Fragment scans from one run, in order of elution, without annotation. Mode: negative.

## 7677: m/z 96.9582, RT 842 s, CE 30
78.9572	100
79.9555	2
96.9583	67

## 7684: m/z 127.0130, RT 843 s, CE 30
58.0280	5
82.0279	27
82.9443	4
83.0485	8
84.0435	19
85.0276	6
85.0389	8
86.0226	7
110.0222	4
127.0129	100

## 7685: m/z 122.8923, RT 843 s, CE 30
51.0464	2
62.9230	2
65.0126	4
66.0330	3
67.0283	3
68.0120	3
79.0283	3
81.0438	11
82.0279	13
82.0390	3
87.9235	27
94.0278	28
95.0120	74
96.0071	3
96.0433	11
105.9337	11
122.8923	100

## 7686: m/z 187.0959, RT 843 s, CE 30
57.0328	2
59.0119	6
61.9866	18
78.9569	6
97.0639	6
99.9239	21
99.9473	14
100.9315	2
115.9188	10
116.9268	7
122.8923	20
125.0953	100
125.8713	46
126.0984	7
129.9341	1
140.8842	1
141.0895	1
141.8663	76
142.9412	1
142.9617	2
143.0698	1
143.1056	2
143.8821	7
143.8965	4
143.9372	12
157.8613	32
158.8913	1
159.8770	48
160.0501	2
169.0853	4
175.9410	2
187.0959	78

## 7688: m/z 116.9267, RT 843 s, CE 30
73.0277	7
99.0068	1
99.9239	14
100.9242	1
116.9267	100

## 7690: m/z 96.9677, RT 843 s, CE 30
78.9572	100
79.9556	2
96.9675	19

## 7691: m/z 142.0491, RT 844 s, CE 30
68.9448	9
68.9487	12
71.0117	6
99.0431	19
114.0539	7
123.9001	6
142.0491	100

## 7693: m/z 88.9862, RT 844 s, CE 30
59.0119	53
60.9913	66
71.0120	100
87.0068	74
88.9862	20

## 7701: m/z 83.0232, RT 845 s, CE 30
66.9575	1
69.0315	2
83.0232	100

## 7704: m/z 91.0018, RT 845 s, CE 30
50.0018	12
65.0127	100
71.0307	3

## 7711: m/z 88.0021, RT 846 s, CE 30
59.0120	54
60.9913	100
71.0119	70
79.8737	8
88.0022	42

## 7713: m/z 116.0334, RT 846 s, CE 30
59.0119	1
71.0483	1
72.0436	2
73.0277	69
74.0227	7
88.0385	2
98.0227	4
99.0069	7
99.9239	100
116.0337	6

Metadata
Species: Homo sapiens
Preparation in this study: Cell extracts dried and redissolved in 50% acetonitrile; UPLC HSS T3 column, water/acetonitrile with 0.1% formic acid gradient; Q-Exactive Plus, positive and negative ESI separately, m/z 70-1050.
Sample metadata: material: colorectal cancer cells; treatment: nicotinamide 10 mM for 6 h, then pyruvate deprivation; method: negative mode, HSS T3 reversed phase; strain: RKO; time: 72 h pyruvate deprivation; genotype: wild type (negative control shRNA)
Data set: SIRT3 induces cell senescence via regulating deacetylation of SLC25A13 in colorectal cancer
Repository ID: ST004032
